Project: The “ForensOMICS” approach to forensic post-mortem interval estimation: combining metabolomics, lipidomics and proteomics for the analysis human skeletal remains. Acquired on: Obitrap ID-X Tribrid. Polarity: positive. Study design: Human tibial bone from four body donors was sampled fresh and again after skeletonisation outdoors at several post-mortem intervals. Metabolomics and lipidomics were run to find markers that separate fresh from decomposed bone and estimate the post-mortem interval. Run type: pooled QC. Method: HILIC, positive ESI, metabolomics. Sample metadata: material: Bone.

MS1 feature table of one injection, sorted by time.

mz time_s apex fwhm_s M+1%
167.1173 155 9.0e4 5 -
330.1651 155 8.9e4 3 -
347.2423 155 8.8e4 3 -
333.1547 155 8.6e4 2 -
327.2157 155 8.6e4 5 -
132.1015 155 8.4e4 3 -
452.2494 155 7.9e4 3 -
313.2364 155 7.7e4 4 -
184.0962 155 7.7e4 3 -
952.5704 155 7.7e4 3 -
114.0545 155 7.5e4 2 -
200.1276 155 7.4e4 2 -
375.2165 155 7.2e4 2 -
340.2105 155 7.2e4 3 -
125.0705 155 6.2e4 5 -
221.1529 155 6.2e4 2 -
154.0858 155 6.1e4 4 -
128.1066 155 5.5e4 2 -
402.3572 156 3.7e5 4 -
226.1431 156 2.9e5 3 -
186.1119 156 2.9e5 4 -
219.1737 156 2.8e5 3 -
211.1435 156 2.4e5 3 -
227.1020 156 2.3e5 3 -
228.1587 156 2.0e5 3 -
199.1071 156 2.0e5 5 -
351.2158 156 1.9e5 4 -
386.2365 156 1.8e5 4 -
333.2051 156 1.8e5 4 -
430.3882 156 1.8e5 3 -
152.0701 156 1.7e5 6 -
356.3153 156 1.6e5 3 -
400.3415 156 1.4e5 3 -
291.1946 156 1.3e5 3 -
414.2845 156 1.3e5 7 -
355.1971 156 1.3e5 5 -
366.1631 156 1.2e5 4 -
224.1274 156 1.1e5 3 -
208.1326 156 1.1e5 6 -
268.1283 156 1.1e5 4 -
342.2268 156 1.0e5 3 -
382.2950 156 1.0e5 5 -
272.1484 156 9.9e4 4 -
187.1435 156 8.4e4 3 -
229.1175 156 8.4e4 2 -
390.2847 156 8.0e4 4 -
282.1440 156 7.9e4 6 -
331.2471 156 7.9e4 2 -
342.2016 156 7.4e4 3 -
121.9657 156 7.4e4 8 -
364.1856 156 7.3e4 3 -
211.1322 156 7.3e4 4 -
253.1538 156 7.1e4 3 -
230.1493 156 6.9e4 2 -
252.1223 156 6.5e4 3 -
371.2407 156 6.2e4 2 -
172.0963 156 1.5e5 5 -
336.2524 156 9.6e4 7 -
518.3159 156 8.7e4 5 -
280.1646 156 7.3e4 2 -
449.2751 156 6.4e4 3 -
272.2576 157 3.3e5 5 -
525.2866 157 3.3e5 3 38
434.3256 157 3.1e5 4 -
365.1571 157 1.8e5 3 -
256.1534 157 1.7e5 4 -
409.2195 157 1.5e5 3 -
541.2615 157 1.4e5 3 -
356.3517 157 1.3e5 3 -
354.2995 157 1.2e5 3 -
450.3206 157 9.7e4 5 -
111.0549 157 8.8e4 5 -
385.2692 157 7.4e4 3 -
430.2636 157 6.7e4 23 -
596.1420 157 3.7e5 3 -
294.1052 157 3.6e5 3 -
243.1332 157 3.5e5 3 -
306.2419 157 3.4e5 3 -
398.2894 157 3.4e5 3 -
357.3469 157 3.3e5 3 -
428.3362 157 2.9e5 4 -
139.1351 157 2.5e5 3 -
833.5266 157 2.4e5 3 -
328.2320 157 2.3e5 3 -
233.0780 157 2.3e5 2 -
459.2796 157 2.3e5 3 -
792.5613 157 2.3e5 3 -
408.1681 157 2.1e5 3 -
330.3358 157 2.1e5 2 -
406.2947 157 2.0e5 5 -
816.6382 157 1.9e5 6 -
241.1175 157 1.8e5 5 -
317.2579 157 1.8e5 2 -
401.2386 157 1.8e5 5 -
420.3105 157 1.8e5 3 -
230.1168 157 1.7e5 5 -
328.2836 157 1.6e5 3 -
294.2054 157 1.6e5 6 -
393.3108 157 1.6e5 2 -
412.3415 157 1.5e5 3 -
252.1313 157 1.5e5 3 -
562.3415 157 1.4e5 3 -
876.6589 157 1.3e5 15 -
333.2526 157 1.3e5 2 -
618.4342 157 1.2e5 3 -
372.2587 157 1.2e5 2 -
141.0654 157 1.2e5 3 -
372.3108 157 1.2e5 3 -
383.2285 157 1.1e5 5 -
254.1128 157 1.1e5 4 -
474.2897 157 1.1e5 6 -
392.2790 157 9.5e4 5 -
614.4821 157 7.3e4 7 -
155.0811 157 7.3e4 3 -
384.3103 157 6.4e4 8 -
378.2637 157 6.2e4 7 -
268.1529 157 6.1e4 6 -
213.1227 158 2.9e5 5 -
157.1694 158 2.1e5 3 -
256.1284 158 1.6e5 6 -
837.3700 159 3.6e5 2 -
370.7348 159 3.3e5 3 -
826.5178 159 3.0e5 3 65
454.3517 159 3.0e5 5 -
290.2680 159 3.0e5 4 -
379.2482 159 2.5e5 4 -
166.0857 159 2.4e5 3 -
115.0862 159 2.3e5 2 -
298.1753 159 2.0e5 6 -
583.4089 159 1.8e5 3 -
129.1018 159 1.5e5 4 -
370.2946 159 1.4e5 6 -
414.3208 159 1.4e5 6 -
568.7325 159 1.3e5 5 -
229.1540 159 1.2e5 8 -
174.1118 159 1.1e5 4 -
146.0595 159 3.3e5 4 -
186.0754 159 1.3e5 6 -
274.2732 160 2.9e5 4 -
306.2055 160 2.6e5 6 -
278.2105 160 2.3e5 4 -
414.7612 160 1.6e5 5 -
316.1857 160 1.5e5 5 -
339.2636 160 9.9e4 6 -
818.0060 160 9.1e4 4 -
326.2678 160 5.7e4 3 -
301.2837 160 3.4e5 3 -
143.0810 160 1.1e5 4 -
238.1430 160 7.4e4 4 -
810.9980 160 5.7e4 6 -
300.2160 160 5.5e4 4 -
338.1678 160 5.2e4 3 -
828.5136 161 3.5e5 5 50
604.3523 161 3.0e5 3 23
560.3260 161 2.8e5 3 -
440.3362 161 2.6e5 4 23
872.5396 161 2.6e5 3 44
692.4042 161 2.4e5 4 50
494.8106 161 2.4e5 5 -
916.5661 161 2.1e5 4 42
516.3002 161 1.8e5 4 -
960.5924 161 1.7e5 5 38
286.2731 161 1.7e5 2 -
484.3622 161 1.5e5 6 40
311.1683 161 1.1e5 2 -
424.2185 161 9.4e4 7 -
301.1861 161 8.6e4 4 -
436.7740 161 8.5e4 5 -
265.1152 161 7.0e4 4 -
226.1179 161 7.0e4 2 -
622.4392 161 6.5e4 11 -
287.2069 161 6.4e4 2 -
186.1483 161 6.3e4 2 -
277.1902 161 6.1e4 2 -
921.6886 161 5.8e4 11 -
297.2415 161 5.4e4 4 -
225.1227 162 3.3e5 4 -
648.3785 162 2.5e5 4 29
115.0498 162 2.4e5 3 -
242.1492 162 1.8e5 4 -
736.4308 162 1.6e5 4 -
264.1950 162 1.6e5 5 -
472.2742 162 9.9e4 4 -
453.7843 162 8.9e4 5 -
132.1015 162 8.0e4 5 -
279.2310 162 7.2e4 11 -
780.4565 162 7.0e4 5 59
182.1898 162 1.3e5 3 -
159.0759 162 9.1e4 3 -
211.0683 162 8.3e4 2 -
189.0518 162 6.4e4 2 -
138.0657 162 5.1e4 7 -
280.1899 163 2.8e5 5 15
421.2590 163 9.4e4 3 -
110.0596 163 7.1e4 5 -
198.1271 163 1.3e5 4 -
144.0651 163 9.6e4 5 -
352.1472 163 9.1e4 5 -
256.1648 163 9.1e4 6 -
309.1548 163 8.4e4 4 -
